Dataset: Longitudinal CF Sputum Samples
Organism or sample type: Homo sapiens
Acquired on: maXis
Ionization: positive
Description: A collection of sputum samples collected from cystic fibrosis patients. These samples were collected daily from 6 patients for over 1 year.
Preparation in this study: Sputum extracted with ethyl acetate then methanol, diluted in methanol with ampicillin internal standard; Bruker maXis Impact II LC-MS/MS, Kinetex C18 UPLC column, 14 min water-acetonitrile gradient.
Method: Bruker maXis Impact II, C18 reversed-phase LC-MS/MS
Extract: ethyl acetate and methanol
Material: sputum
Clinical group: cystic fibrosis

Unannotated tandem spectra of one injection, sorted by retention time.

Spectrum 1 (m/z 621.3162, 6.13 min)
peak_mz	INTENSITY
86.1002	550
136.0749	999
249.1613	575
269.2235	381
337.0985	539
361.2677	356
539.9942	395
568.6475	446
568.9843	747
569.3121	765

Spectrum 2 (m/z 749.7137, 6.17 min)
peak_mz	INTENSITY
136.0764	453
249.1602	999
277.1543	661
348.1935	163
361.2733	205
437.1846	115
605.5515	175
606.5476	180
611.5504	140
749.7155	247

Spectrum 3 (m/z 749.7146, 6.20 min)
peak_mz	INTENSITY
136.0792	261
249.1574	999
277.1544	407
299.2582	123
361.2659	362
392.2894	182
419.2304	138
605.5428	311
606.5524	547
611.5303	193

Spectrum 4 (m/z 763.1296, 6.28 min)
peak_mz	INTENSITY
184.0727	999
187.1427	144
339.2858	108
343.1931	275
359.1600	108
577.5190	239
703.0618	138
714.2641	97
760.5811	174
761.5881	158

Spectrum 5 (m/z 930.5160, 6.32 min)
peak_mz	INTENSITY
229.1252	111
358.0578	97
358.1679	999
359.1849	117
494.3212	105
635.8475	90
717.1183	94
782.8054	106
795.9182	108
881.3704	101

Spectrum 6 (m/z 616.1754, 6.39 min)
peak_mz	INTENSITY
184.0700	23
313.2729	65
337.2737	16
395.0602	13
498.1451	13
555.1702	21
557.1588	240
558.1633	77
614.1837	104
616.1745	999

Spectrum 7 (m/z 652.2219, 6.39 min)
peak_mz	INTENSITY
81.0462	54
104.1098	65
240.1007	71
333.2186	53
335.2168	114
337.1035	999
338.1108	269
497.2045	58
594.2848	54
611.1873	52

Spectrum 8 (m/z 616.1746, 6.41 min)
peak_mz	INTENSITY
313.2726	29
498.1453	18
543.1466	9
555.1747	21
556.1714	18
557.1589	322
558.1604	87
559.1679	37
614.1816	62
616.1746	999

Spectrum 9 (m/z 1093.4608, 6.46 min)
peak_mz	INTENSITY
359.1753	45
520.3408	118
581.3311	48
614.1830	85
616.1771	999
616.3439	119
617.1818	559
617.2620	49
618.1749	52
635.1989	60

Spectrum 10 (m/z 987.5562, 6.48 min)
peak_mz	INTENSITY
358.1744	999
359.1754	185
471.2583	85
520.3398	298
521.3364	116
521.3741	77
522.3489	79
542.3167	209
544.3406	75
721.9175	77

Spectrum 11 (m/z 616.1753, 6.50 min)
peak_mz	INTENSITY
188.0946	21
313.2722	77
314.2746	19
532.3044	16
555.1654	28
557.1598	270
558.1631	99
559.1733	22
614.1771	54
616.1736	999

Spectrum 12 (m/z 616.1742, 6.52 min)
peak_mz	INTENSITY
188.0934	16
313.2719	34
498.1471	23
555.1639	31
556.1714	10
557.1605	389
558.1641	141
559.1666	30
614.1774	46
616.1738	999

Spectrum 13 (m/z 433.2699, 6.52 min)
peak_mz	INTENSITY
130.0506	112
162.0211	226
213.9820	136
226.2498	159
241.1954	312
284.2433	999
285.2424	171
286.2353	109
370.2407	127
387.2698	189

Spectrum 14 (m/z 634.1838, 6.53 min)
peak_mz	INTENSITY
113.0589	90
216.0663	87
288.9946	82
557.1631	226
558.2735	81
615.1723	98
616.1763	999
617.1795	447
618.1790	211
634.1783	94

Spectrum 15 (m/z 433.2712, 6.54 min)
peak_mz	INTENSITY
116.0177	100
144.0155	96
162.0235	91
226.2521	148
267.2132	117
284.2406	999
285.2432	110
330.2407	102
370.2394	149
387.2652	117

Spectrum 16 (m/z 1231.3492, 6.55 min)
peak_mz	INTENSITY
229.1541	69
322.2748	67
366.1365	129
615.1794	195
616.1763	350
617.1866	79
617.2333	81
874.4730	59
1229.3597	150
1231.3440	999

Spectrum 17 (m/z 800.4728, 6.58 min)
peak_mz	INTENSITY
184.0749	231
264.2587	49
282.2784	999
282.3175	47
283.2800	226
284.2883	51
300.2891	53
363.2865	66
496.3301	90
497.3392	100

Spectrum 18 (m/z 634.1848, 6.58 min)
peak_mz	INTENSITY
184.0758	116
252.2638	144
282.2814	327
307.0262	96
557.1636	193
614.1843	100
615.1772	98
616.1750	999
617.1790	860
618.1783	117

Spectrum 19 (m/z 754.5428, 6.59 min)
peak_mz	INTENSITY
129.1045	61
260.1971	147
268.2258	135
361.2756	74
382.2699	344
383.2708	108
467.3622	137
495.3568	162
496.3564	51
754.5415	999

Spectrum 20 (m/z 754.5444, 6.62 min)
peak_mz	INTENSITY
129.1051	139
203.1831	161
268.2300	128
361.2716	400
382.2684	324
467.3535	184
495.3560	194
611.5464	151
613.5496	133
754.5456	999

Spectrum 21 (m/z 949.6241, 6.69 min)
peak_mz	INTENSITY
104.1111	52
184.0737	103
478.3302	28
496.3375	999
497.3456	273
498.3406	25
518.3207	128

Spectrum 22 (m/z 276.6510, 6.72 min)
peak_mz	INTENSITY
104.1112	486
124.9996	179
141.0433	135
149.0183	217
184.0742	999
190.9628	392
198.9702	224
216.9784	345
228.9789	302
242.0640	127

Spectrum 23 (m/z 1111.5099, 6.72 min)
peak_mz	INTENSITY
86.1014	36
104.1117	142
496.3360	91
518.3159	148
519.3307	40
616.1759	272
617.1783	77
1013.6591	50
1109.5161	66
1111.5033	999

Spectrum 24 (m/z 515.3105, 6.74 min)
peak_mz	INTENSITY
104.1098	233
184.0782	49
295.1102	50
302.3085	46
377.2766	44
457.2167	48
459.2471	999
460.2459	101
485.7777	47
497.3231	52

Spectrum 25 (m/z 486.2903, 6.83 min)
peak_mz	INTENSITY
98.9883	74
104.1106	723
105.1145	169
125.0017	287
184.0732	999
185.0770	199
313.2732	539
314.2769	84
483.3605	307
484.3599	188

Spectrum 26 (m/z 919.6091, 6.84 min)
peak_mz	INTENSITY
339.2870	321
340.2902	95
438.2967	360
439.3049	159
462.2991	106
480.3079	623
481.3098	256
482.3574	999
483.3611	266
484.3622	69

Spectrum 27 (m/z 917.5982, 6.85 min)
peak_mz	INTENSITY
104.1100	53
339.2886	239
420.2825	65
438.2946	411
439.2987	71
462.2951	165
480.3072	733
481.3099	154
482.3587	999
483.3612	173

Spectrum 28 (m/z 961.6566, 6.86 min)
peak_mz	INTENSITY
104.1098	47
184.0743	105
480.3049	69
481.3137	30
482.3588	248
483.3560	65
504.3399	44
522.3533	999
523.3574	341
524.3625	62

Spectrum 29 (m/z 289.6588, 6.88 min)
peak_mz	INTENSITY
86.1003	235
104.1103	152
149.0170	150
184.0731	999
185.0775	155
214.9429	226
216.9784	268
228.9789	337
256.0009	161
280.0769	173

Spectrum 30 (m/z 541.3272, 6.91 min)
peak_mz	INTENSITY
83.0904	62
104.1092	164
146.9836	86
157.0934	74
247.2834	55
320.8436	57
426.8205	59
485.2668	321
539.3158	999
541.3317	118

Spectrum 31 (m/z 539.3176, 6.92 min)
peak_mz	INTENSITY
104.1120	107
253.1001	114
256.2659	122
285.2085	96
337.1594	104
346.9779	95
363.2087	122
421.2185	97
515.2828	98
539.3182	999

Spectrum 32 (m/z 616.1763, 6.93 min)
peak_mz	INTENSITY
204.0889	86
264.2676	251
282.2822	123
337.2213	101
344.1487	86
494.2837	84
557.1593	428
558.1624	179
614.1710	112
616.1704	999

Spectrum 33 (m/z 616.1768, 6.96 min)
peak_mz	INTENSITY
135.1205	111
138.0565	139
264.2689	641
341.3171	111
557.1586	225
557.7755	125
558.1609	145
558.1957	110
614.1841	203
616.1716	999

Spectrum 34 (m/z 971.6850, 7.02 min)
peak_mz	INTENSITY
104.1102	100
464.3098	68
465.3112	44
506.3412	81
508.2765	77
508.3738	999
509.3773	215
510.3561	194
530.3575	47
630.6118	90

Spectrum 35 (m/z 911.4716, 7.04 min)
peak_mz	INTENSITY
464.3113	206
509.3929	130
530.3517	171
569.2408	172
651.5513	130
653.5627	149
858.5735	163
883.5989	118
909.5483	777
911.4637	999

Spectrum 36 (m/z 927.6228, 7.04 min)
peak_mz	INTENSITY
310.2998	123
446.3029	132
464.3098	999
465.3116	192
488.3019	119
495.2578	117
508.3759	115
695.4208	110
922.9940	175
925.5191	242

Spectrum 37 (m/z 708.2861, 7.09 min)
peak_mz	INTENSITY
184.0756	127
249.1584	21
293.1326	21
365.1347	999
366.1396	204
367.1340	46
653.3114	22
660.0901	30

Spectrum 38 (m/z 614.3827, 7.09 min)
peak_mz	INTENSITY
138.0584	999
168.0727	315
186.0779	268
204.0851	328
264.2645	466
341.3027	364
365.1361	273
366.1393	287
504.5118	251
520.5005	373

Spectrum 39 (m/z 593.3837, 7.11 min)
peak_mz	INTENSITY
200.1375	435
260.1973	478
268.2254	899
285.1489	346
319.1416	409
365.1316	352
382.2653	808
432.2212	355
450.3295	403
544.3433	999

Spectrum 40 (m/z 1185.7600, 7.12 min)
peak_mz	INTENSITY
184.0770	75
219.1391	45
263.1356	44
347.1697	42
495.4243	51
573.7975	44
605.5491	55
623.3206	61
1087.0770	48
1185.7611	999

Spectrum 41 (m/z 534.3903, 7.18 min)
peak_mz	INTENSITY
86.1008	119
104.1099	739
105.1114	72
125.0016	267
135.1219	30
181.0291	34
184.0733	999
185.0739	42
268.2988	31
534.3864	512

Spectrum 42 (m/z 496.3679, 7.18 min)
peak_mz	INTENSITY
104.1097	651
125.0036	324
127.0323	249
129.0531	220
181.0276	121
184.0735	999
185.0953	146
393.2949	603
452.3670	408
453.3707	102

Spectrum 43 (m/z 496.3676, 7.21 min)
peak_mz	INTENSITY
86.1012	126
104.1104	609
125.0000	164
127.0348	369
184.0743	661
185.0961	138
365.2889	119
393.2919	999
394.2909	112
452.3676	677

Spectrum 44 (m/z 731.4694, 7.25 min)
peak_mz	INTENSITY
184.0729	981
268.2281	589
307.2958	190
337.2740	586
339.2868	737
340.2922	211
382.2674	999
392.2916	209
467.3593	216
495.3485	186

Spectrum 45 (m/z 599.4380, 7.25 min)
peak_mz	INTENSITY
86.1029	97
95.0908	99
155.0108	197
159.0898	80
197.1290	110
219.1358	367
220.1385	112
341.3062	999
342.3063	164
464.3385	78

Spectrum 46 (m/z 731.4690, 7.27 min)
peak_mz	INTENSITY
184.0739	999
185.0788	127
268.2263	240
337.2726	339
338.2750	149
339.2879	473
382.2673	342
392.2936	134
467.3539	139
591.5666	109

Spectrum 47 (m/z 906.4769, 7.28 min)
peak_mz	INTENSITY
341.3009	128
371.7182	67
627.5330	999
628.5356	271
629.5494	295
630.5541	82
900.8459	91
904.5170	80
904.7302	112
906.4744	428

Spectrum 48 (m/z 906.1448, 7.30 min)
peak_mz	INTENSITY
184.0732	99
283.0244	62
627.5317	999
628.5387	244
629.5498	324
630.5489	155
632.5708	62
647.4977	76
890.2179	64
906.1498	234

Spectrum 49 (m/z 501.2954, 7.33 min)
peak_mz	INTENSITY
120.9673	21
195.0022	29
341.3041	112
443.2555	135
461.2618	999
462.2667	101
477.2333	28
495.2355	44
496.2370	22

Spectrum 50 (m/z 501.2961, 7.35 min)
peak_mz	INTENSITY
145.9994	23
341.3066	123
361.2773	65
443.2499	196
459.2262	26
461.2621	999
462.2685	33
477.2319	25
495.2334	33
495.2830	24

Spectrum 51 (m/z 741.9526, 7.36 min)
peak_mz	INTENSITY
184.0735	485
361.2662	157
378.2764	124
482.3208	440
483.4228	124
546.3372	203
603.5358	598
604.5381	159
605.5427	999
676.3749	143

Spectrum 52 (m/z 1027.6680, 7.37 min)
peak_mz	INTENSITY
104.1123	160
341.3046	83
487.3006	68
504.2914	79
521.5264	83
524.3642	326
525.3739	75
546.3523	999
547.3566	340
548.3624	123

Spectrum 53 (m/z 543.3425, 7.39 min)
peak_mz	INTENSITY
86.1007	54
104.1115	291
184.0705	53
335.2605	38
341.3007	102
487.2794	999
488.2946	49
495.2366	46
502.7912	43
506.3592	57

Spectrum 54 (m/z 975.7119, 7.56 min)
peak_mz	INTENSITY
104.1102	63
264.2640	37
466.3279	193
508.3751	130
509.3790	61
510.2932	107
510.3900	999
511.3933	245
512.3932	39
630.6208	74

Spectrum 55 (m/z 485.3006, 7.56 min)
peak_mz	INTENSITY
139.0743	32
176.9942	87
294.3233	48
312.3263	58
341.3164	64
427.2549	101
445.2688	999
446.2699	39
461.2341	63
479.2368	48

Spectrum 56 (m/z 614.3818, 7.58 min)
peak_mz	INTENSITY
138.0565	999
144.0655	186
168.0672	405
204.0832	434
264.2671	660
265.2688	267
282.2758	211
366.1385	235
520.5063	365
521.5050	346

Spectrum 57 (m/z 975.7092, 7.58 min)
peak_mz	INTENSITY
264.2697	298
466.3254	480
508.3744	918
509.3766	275
510.2920	184
510.3894	999
511.3938	316
630.6165	413
631.6090	338
954.7106	171

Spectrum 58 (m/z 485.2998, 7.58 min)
peak_mz	INTENSITY
95.0873	57
101.0633	87
176.9914	232
195.0091	66
202.0523	54
313.2873	57
323.1191	71
325.2956	62
342.3047	61
445.2651	999

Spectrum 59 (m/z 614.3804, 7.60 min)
peak_mz	INTENSITY
138.0567	682
168.0659	230
186.0766	178
204.0855	559
205.0876	134
264.2692	999
265.2681	145
366.1404	177
502.4920	213
520.5031	304

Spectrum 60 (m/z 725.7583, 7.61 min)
peak_mz	INTENSITY
307.2987	70
337.2718	999
338.2763	133
339.2845	278
361.2691	69
390.2701	132
392.2921	139
585.5215	507
586.5218	243
587.5272	179

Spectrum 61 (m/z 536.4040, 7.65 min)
peak_mz	INTENSITY
86.0998	97
104.1103	777
125.0001	143
143.0142	87
184.0733	999
185.0757	51
369.6794	50
475.2448	67
534.3847	54
536.4036	762

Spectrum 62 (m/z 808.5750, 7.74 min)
peak_mz	INTENSITY
184.0738	999
185.0790	68
207.9981	126
337.2747	100
338.2698	42
339.2794	49
361.2744	81
603.5295	54
605.5433	66
808.5693	43

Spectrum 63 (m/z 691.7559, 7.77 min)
peak_mz	INTENSITY
167.1131	66
184.0740	999
184.1246	69
185.0750	135
277.1392	63
327.2904	62
382.2831	78
393.2623	65
498.3385	63
689.5540	168

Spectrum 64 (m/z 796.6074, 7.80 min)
peak_mz	INTENSITY
168.0654	82
184.0734	999
366.1360	83
606.5621	140
607.5504	289
608.5551	139
653.5524	122
655.5593	266
794.6126	178
796.6058	234

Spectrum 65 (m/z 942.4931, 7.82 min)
peak_mz	INTENSITY
204.0862	243
274.0995	155
292.1004	200
366.1418	999
520.5009	270
571.2614	81
657.2320	207
682.5624	92
736.4294	86
844.5773	114

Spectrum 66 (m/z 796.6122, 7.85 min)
peak_mz	INTENSITY
184.0744	999
366.1352	65
605.5514	99
607.5566	128
608.5652	90
651.5474	55
653.5533	67
655.5623	190
794.6085	196
796.6129	142

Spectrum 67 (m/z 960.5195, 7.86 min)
peak_mz	INTENSITY
120.0833	103
237.1237	999
555.2591	130
683.3154	107
704.2888	150
783.3698	144
881.4504	115
930.4984	119
930.8472	103
956.0561	111

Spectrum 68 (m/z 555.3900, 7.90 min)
peak_mz	INTENSITY
140.0714	30
184.0757	34
185.0459	28
259.1208	29
264.2646	38
327.1545	29
387.3164	48
537.3762	125
538.3760	70
555.3906	999

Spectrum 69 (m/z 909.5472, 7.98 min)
peak_mz	INTENSITY
184.0754	185
283.0181	999
285.0276	137
627.5295	430
628.5384	325
629.5414	447
630.5623	110
631.5680	232
649.5203	190
909.5400	576

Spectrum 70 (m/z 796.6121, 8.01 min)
peak_mz	INTENSITY
184.0737	999
204.0857	162
366.1394	283
606.5525	137
607.5557	300
653.5546	192
654.5504	130
655.5710	166
794.5980	320
796.6188	273

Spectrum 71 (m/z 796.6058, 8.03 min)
peak_mz	INTENSITY
168.0674	81
184.0737	999
204.0872	134
366.1408	250
367.1479	71
607.5495	178
653.5417	72
655.5624	172
656.5584	75
794.6035	170

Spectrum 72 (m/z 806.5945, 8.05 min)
peak_mz	INTENSITY
146.9830	175
184.0728	999
185.0773	108
186.0736	118
207.9954	99
361.2761	348
603.5344	127
625.5142	104
749.5081	159
750.5137	106

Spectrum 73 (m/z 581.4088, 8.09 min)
peak_mz	INTENSITY
283.2572	123
291.1402	179
307.1694	86
325.1605	98
337.2142	95
340.3208	179
447.2973	172
464.7861	81
505.3513	85
581.4023	999

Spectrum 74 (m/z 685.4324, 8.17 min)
peak_mz	INTENSITY
125.0012	34
184.0751	999
243.1000	33
361.2430	32
383.1865	32
397.1795	36
496.2710	33
552.3253	43
664.4470	38
685.4353	814

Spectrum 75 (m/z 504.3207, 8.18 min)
peak_mz	INTENSITY
252.2602	43
263.0456	248
264.0503	134
319.1047	391
320.1061	75
375.1695	999
376.1716	106
393.1821	173
431.2324	239
487.2936	67

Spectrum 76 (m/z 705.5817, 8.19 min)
peak_mz	INTENSITY
115.0765	49
135.1190	67
184.0731	999
185.0758	120
266.2710	56
279.2678	73
338.2756	92
339.2868	387
340.2916	116
365.2678	47

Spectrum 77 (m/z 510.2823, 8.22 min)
peak_mz	INTENSITY
137.0669	130
142.1031	109
177.1538	118
256.2609	999
257.2644	231
291.1502	104
324.1600	103
453.2154	468
454.2218	102
510.2786	434

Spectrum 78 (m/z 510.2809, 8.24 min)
peak_mz	INTENSITY
123.0840	129
185.1357	212
199.0982	134
256.2635	403
256.3224	224
320.1269	176
438.1704	139
453.2147	532
491.2046	126
510.2829	999

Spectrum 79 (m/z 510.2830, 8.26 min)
peak_mz	INTENSITY
163.0203	173
191.0725	177
205.0941	198
240.1019	202
267.1256	222
285.0708	202
343.1900	217
377.1684	224
506.3535	173
510.2824	999

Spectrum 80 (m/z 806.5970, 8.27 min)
peak_mz	INTENSITY
146.9823	84
184.0732	999
185.0792	92
337.2751	258
361.2728	194
389.3058	80
446.3439	145
605.5514	173
625.5214	86
749.5066	163

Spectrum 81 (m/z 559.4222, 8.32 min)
peak_mz	INTENSITY
165.1255	97
179.9750	97
184.0709	97
230.1363	114
276.1255	93
291.1452	293
389.2011	115
421.1763	116
462.3566	101
559.4182	999

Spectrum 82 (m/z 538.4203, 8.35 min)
peak_mz	INTENSITY
86.1014	145
104.1104	999
125.0025	282
184.0736	784
185.0778	89
240.1026	109
504.4973	81
522.5251	140
536.4057	135
538.4189	977

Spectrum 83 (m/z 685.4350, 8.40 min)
peak_mz	INTENSITY
109.1037	44
136.0753	44
184.0730	423
187.1102	44
353.2622	45
496.2794	75
552.3321	67
609.4023	75
665.4550	76
685.4349	999

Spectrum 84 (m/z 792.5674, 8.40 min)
peak_mz	INTENSITY
184.0739	999
185.0775	102
265.2542	59
352.2798	44
603.5342	48
604.5370	57
605.5487	756
606.5540	348
607.5541	77
788.6094	42

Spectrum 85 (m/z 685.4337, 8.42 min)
peak_mz	INTENSITY
125.0041	24
184.0759	163
264.2675	25
277.1389	27
503.4094	32
552.3307	53
609.3911	28
665.4652	31
666.4624	30
685.4359	999

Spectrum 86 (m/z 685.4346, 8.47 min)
peak_mz	INTENSITY
124.9972	22
184.0749	254
301.1205	22
496.2694	33
552.3312	45
553.3284	57
609.4020	39
664.4496	24
665.4625	30
685.4336	999

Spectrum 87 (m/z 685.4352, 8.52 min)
peak_mz	INTENSITY
184.0738	69
209.0745	15
325.2136	19
552.3314	20
553.3406	23
608.3920	33
609.4066	18
625.4133	20
665.4609	27
685.4318	999

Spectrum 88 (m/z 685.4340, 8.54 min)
peak_mz	INTENSITY
156.0451	19
184.0744	180
284.2038	19
496.2781	34
497.2791	22
552.3334	45
553.3262	23
609.4062	31
665.4504	32
685.4338	999

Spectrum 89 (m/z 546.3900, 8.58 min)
peak_mz	INTENSITY
119.0877	803
133.0680	135
135.0850	76
374.3772	999
375.3801	336
392.3893	409
393.3870	103
472.3479	116
528.3843	116
546.3827	119

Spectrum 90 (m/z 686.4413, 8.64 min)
peak_mz	INTENSITY
184.0741	999
195.1108	89
203.0078	63
270.2425	75
295.1957	94
333.2625	64
408.1927	70
427.3443	66
684.1320	73
686.4348	832

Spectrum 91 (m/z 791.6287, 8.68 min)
peak_mz	INTENSITY
184.0739	999
185.0770	74
265.2501	32
603.5312	67
604.5353	55
605.5481	512
606.5506	216
607.5493	42
788.6077	63
789.6203	45

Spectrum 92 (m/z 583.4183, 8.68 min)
peak_mz	INTENSITY
153.1019	57
234.1524	64
235.1306	54
262.1536	85
278.1380	94
281.1523	58
292.1540	62
300.2942	54
331.2596	71
583.4241	999

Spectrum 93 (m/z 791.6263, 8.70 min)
peak_mz	INTENSITY
184.0738	999
185.0779	88
352.2810	31
603.5338	77
604.5362	56
605.5464	480
606.5515	241
607.5554	32
788.6096	66
789.6136	46

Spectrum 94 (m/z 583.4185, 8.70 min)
peak_mz	INTENSITY
151.1124	87
189.1292	126
234.1454	93
265.2479	101
281.1628	128
293.0963	88
311.1186	109
349.1609	81
565.4112	141
583.4214	999

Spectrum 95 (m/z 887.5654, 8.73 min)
peak_mz	INTENSITY
184.0715	478
283.0190	711
341.3058	314
342.3072	123
603.5255	110
625.5076	109
627.5307	999
628.5406	490
629.5437	378
885.5464	193

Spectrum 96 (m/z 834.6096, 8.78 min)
peak_mz	INTENSITY
184.0737	999
361.2726	155
363.2840	114
389.3132	84
474.3742	82
651.5348	268
652.5515	109
653.5398	157
775.5279	82
834.6128	228

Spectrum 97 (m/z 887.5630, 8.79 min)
peak_mz	INTENSITY
184.0733	489
203.1790	181
267.2676	153
283.0190	383
341.3027	217
342.3060	154
627.5328	999
628.5388	466
629.5564	429
885.5430	138

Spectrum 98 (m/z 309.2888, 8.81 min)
peak_mz	INTENSITY
98.0555	113
107.0854	51
111.0571	57
123.0836	62
154.9494	59
183.1516	76
186.0682	60
189.1554	45
253.1493	63
309.2873	999

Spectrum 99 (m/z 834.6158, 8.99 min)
peak_mz	INTENSITY
146.9877	65
184.0733	999
207.9984	72
361.2722	109
651.5300	209
652.5956	98
653.5546	54
747.4789	54
775.5181	79
776.5963	76

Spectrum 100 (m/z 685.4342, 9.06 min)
peak_mz	INTENSITY
123.0850	54
179.1842	51
184.0732	104
331.2199	47
405.1925	53
423.3793	54
495.2670	51
531.3580	57
608.3907	89
685.4345	999
